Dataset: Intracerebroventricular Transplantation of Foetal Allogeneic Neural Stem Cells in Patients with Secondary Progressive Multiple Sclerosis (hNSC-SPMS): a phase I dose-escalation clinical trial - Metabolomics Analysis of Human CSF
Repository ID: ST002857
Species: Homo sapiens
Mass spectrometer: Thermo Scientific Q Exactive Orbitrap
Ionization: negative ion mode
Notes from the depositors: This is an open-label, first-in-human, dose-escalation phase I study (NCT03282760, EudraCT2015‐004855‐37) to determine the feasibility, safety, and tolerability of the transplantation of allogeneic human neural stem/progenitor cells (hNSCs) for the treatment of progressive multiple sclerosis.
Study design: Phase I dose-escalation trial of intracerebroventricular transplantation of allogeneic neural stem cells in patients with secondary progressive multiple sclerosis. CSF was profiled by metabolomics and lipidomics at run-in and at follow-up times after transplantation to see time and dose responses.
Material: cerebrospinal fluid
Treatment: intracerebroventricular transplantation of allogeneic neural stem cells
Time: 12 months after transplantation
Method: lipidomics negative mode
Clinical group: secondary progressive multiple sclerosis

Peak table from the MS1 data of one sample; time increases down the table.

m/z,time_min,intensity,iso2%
159.9780,4.76,9.0e3,-
240.1241,4.76,7.5e3,-
259.1217,4.76,1.0e4,-
249.1245,4.76,9.3e3,-
255.1717,4.76,8.9e3,-
297.1823,4.76,8.7e3,-
240.1607,4.76,8.6e3,-
184.1336,4.76,8.2e3,-
232.1092,4.76,7.9e3,-
208.0975,4.76,7.6e3,-
243.1350,4.76,7.4e3,-
448.0829,4.76,7.0e3,-
263.1403,4.76,6.9e3,-
235.1200,4.76,6.6e3,-
134.0600,4.76,6.1e3,-
202.0292,4.77,9.0e3,-
243.0533,4.77,8.1e3,-
281.1875,4.77,7.8e3,-
155.0704,4.77,7.7e3,-
204.1235,4.77,7.2e3,-
254.2207,4.77,7.2e3,-
130.0862,4.77,7.1e3,-
231.1431,4.78,9.2e3,-
227.0289,4.78,7.1e3,-
196.1338,4.78,6.2e3,-
434.2185,4.78,1.1e4,-
172.1416,4.78,7.6e3,-
222.1135,4.78,6.2e3,-
523.0804,4.79,4.6e4,-
328.9847,4.79,2.7e4,-
232.0615,4.79,9.9e3,-
581.1044,4.80,2.5e4,-
411.0243,4.80,1.2e4,-
300.0439,4.80,1.2e4,-
596.1224,4.80,1.2e4,-
215.1287,4.80,1.0e4,-
341.2084,4.80,8.0e3,-
282.2522,4.80,7.4e3,-
583.1027,4.80,7.3e3,-
285.2708,4.80,7.0e3,-
179.0558,4.80,7.0e3,-
359.0842,4.80,6.3e3,-
287.0103,4.80,5.4e3,-
242.8669,4.80,5.1e3,-
433.1210,4.81,1.0e4,-
611.1331,4.81,9.9e3,-
322.1775,4.81,7.9e3,-
427.0189,4.81,7.8e3,-
492.9911,4.81,7.6e3,-
267.2331,4.81,6.9e3,-
281.1069,4.81,5.3e3,-
671.0998,4.81,4.1e4,44
247.0178,4.81,2.1e4,-
524.0812,4.81,1.8e4,-
352.9820,4.81,1.2e4,-
392.0741,4.81,1.1e4,-
655.1594,4.81,9.9e3,-
505.0517,4.81,8.6e3,-
181.0087,4.81,8.5e3,-
438.8247,4.81,7.6e3,-
171.0658,4.81,7.0e3,-
316.0578,4.81,6.6e3,-
232.9653,4.81,4.9e3,-
449.0437,4.82,2.0e4,-
314.9691,4.82,8.1e3,-
221.0667,4.82,7.9e3,-
525.1337,4.82,7.1e3,-
145.0860,4.83,7.7e3,-
179.8595,4.83,7.6e3,-
299.2594,4.83,7.5e3,-
150.9878,4.83,7.4e3,-
1279.9961,4.83,6.8e3,-
285.2074,4.83,6.2e3,-
267.1970,4.83,6.1e3,-
507.0853,4.83,8.8e3,-
434.9488,4.83,8.8e3,-
581.1409,4.83,7.9e3,-
298.2472,4.83,7.3e3,-
240.1606,4.83,6.7e3,-
510.1194,4.83,6.3e3,-
582.1046,4.84,1.1e4,-
669.1205,4.84,9.0e3,-
201.1491,4.84,6.7e3,-
247.0541,4.84,6.5e3,-
169.1225,4.84,5.8e3,-
141.0910,4.84,5.3e3,-
389.2915,4.84,2.5e4,-
196.9014,4.84,1.0e4,-
674.0985,4.84,8.6e3,-
345.0158,4.85,1.6e4,-
165.0185,4.85,6.9e3,-
212.0927,4.85,6.6e3,-
130.0862,4.85,6.3e3,-
211.1701,4.86,8.1e3,-
473.2185,4.86,7.6e3,-
242.8667,4.86,6.8e3,-
178.8876,4.87,6.1e3,-
243.1350,4.87,5.6e3,-
285.2075,4.88,6.0e3,-
271.8615,4.88,5.9e3,-
